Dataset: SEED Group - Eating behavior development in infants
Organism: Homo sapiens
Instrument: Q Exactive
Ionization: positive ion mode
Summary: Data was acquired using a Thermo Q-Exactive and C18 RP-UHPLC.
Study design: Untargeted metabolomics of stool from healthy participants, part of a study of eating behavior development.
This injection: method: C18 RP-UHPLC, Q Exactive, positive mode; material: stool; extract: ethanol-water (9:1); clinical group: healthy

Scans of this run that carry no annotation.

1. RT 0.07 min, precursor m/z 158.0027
mz_values = [55.9348,78.9971,97.0075,106.9918,125.0024,125.9608,128.9505,135.9452,146.9612,153.9558]
intensity_values = [112,100,434,485,999,30,144,66,78,44]

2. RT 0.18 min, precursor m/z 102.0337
mz_values = [56.9652,70.0127,79.0179,84.9597,88.0231,97.0075]
intensity_values = [999,96,529,194,197,120]

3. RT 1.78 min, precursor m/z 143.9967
mz_values = [56.9652,84.9597,99.0439,102.9701,120.9806]
intensity_values = [39,999,70,189,59]

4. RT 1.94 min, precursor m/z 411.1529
mz_values = [163.0277,189.0432,207.0539,233.0695,251.0799,259.0851,277.0953,321.1215,365.1483,366.1518]
intensity_values = [66,68,137,222,108,36,163,166,999,80]

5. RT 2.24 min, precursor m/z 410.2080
mz_values = [70.0635,86.0943,136.0731,164.1043,200.1365,325.2021,357.1805,391.1936,392.1970,410.2066]
intensity_values = [41,81,43,49,53,38,74,999,335,516]

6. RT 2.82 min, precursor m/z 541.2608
mz_values = [193.0654,207.0554,233.0704,251.0793,277.0946,482.2651,483.2685,485.3024,541.2625]
intensity_values = [10,7,14,7,8,42,14,10,999]

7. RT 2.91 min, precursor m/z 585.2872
mz_values = [70.0653,207.0543,213.1231,233.0698,251.0804,277.0949,293.1427,485.3078,526.2902,585.2889]
intensity_values = [9,17,9,25,10,15,13,15,16,999]

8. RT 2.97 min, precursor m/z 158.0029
mz_values = [78.9972,97.0076,106.9919,125.0025]
intensity_values = [85,463,428,999]

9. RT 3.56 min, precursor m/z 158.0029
mz_values = [78.9971,97.0075,106.9919,125.0024]
intensity_values = [78,439,416,999]

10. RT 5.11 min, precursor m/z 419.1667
mz_values = [337.1120,355.1243,364.1297,373.1357,374.1388,391.1462,392.1495,409.1568,414.1614]
intensity_values = [53,67,44,578,33,999,76,133,52]

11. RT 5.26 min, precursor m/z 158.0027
mz_values = [78.9971,97.0076,106.9919,112.1119,125.0025]
intensity_values = [74,434,397,41,999]

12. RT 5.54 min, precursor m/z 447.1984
mz_values = [365.1437,383.1561,392.1616,392.6635,401.1668,401.6684,402.1706,419.1773,420.1807,437.1878]
intensity_values = [85,113,121,50,823,74,68,999,86,121]

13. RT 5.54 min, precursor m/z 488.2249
mz_values = [365.1432,383.1552,401.1667,402.1696,419.1773,420.1805,424.1827,437.1877,442.1929]
intensity_values = [53,66,523,47,999,90,55,99,119]

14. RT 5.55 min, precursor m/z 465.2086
mz_values = [71.0504,81.0712,85.0296,383.1560,401.1667,419.1768,420.1801,424.1811,437.1895,442.1939]
intensity_values = [57,55,202,61,411,999,86,62,113,170]

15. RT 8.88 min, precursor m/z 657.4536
mz_values = [52.0455,55.0546,57.0339,59.0495,60.9445,89.0603,120.9868,129.0359,564.0357,657.4554]
intensity_values = [55,56,95,171,56,69,77,65,79,999]

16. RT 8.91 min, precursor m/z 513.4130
mz_values = [512.3634,513.4135]
intensity_values = [110,999]

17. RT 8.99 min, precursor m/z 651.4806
mz_values = [59.0495,71.0859,89.0596,115.0862,204.2630,209.7635,371.2385,495.1497,651.4805]
intensity_values = [69,64,124,54,55,59,96,78,999]

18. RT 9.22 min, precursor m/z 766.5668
mz_values = [95.0854,199.1687,227.2005,228.2034,255.2309,285.2058,309.2774,573.4802,623.5148,727.9802]
intensity_values = [45,130,999,57,64,190,68,32,33,39]

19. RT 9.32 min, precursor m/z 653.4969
mz_values = [255.2312,371.2414,421.5158,653.4965]
intensity_values = [43,166,43,999]

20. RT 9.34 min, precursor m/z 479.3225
mz_values = [98.9842,124.9376,142.0825,163.8889,188.9496,190.7802,311.1338,479.3229]
intensity_values = [229,470,29,32,34,34,126,999]

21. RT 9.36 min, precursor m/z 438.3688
mz_values = [98.9838,105.0698,438.3738]
intensity_values = [38,802,999]

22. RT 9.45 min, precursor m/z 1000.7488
mz_values = [57.0703,71.0857,89.0595,95.0854,199.1691,227.2006,228.2038,255.2316,256.2346,283.2627]
intensity_values = [35,38,45,44,145,999,61,907,47,139]
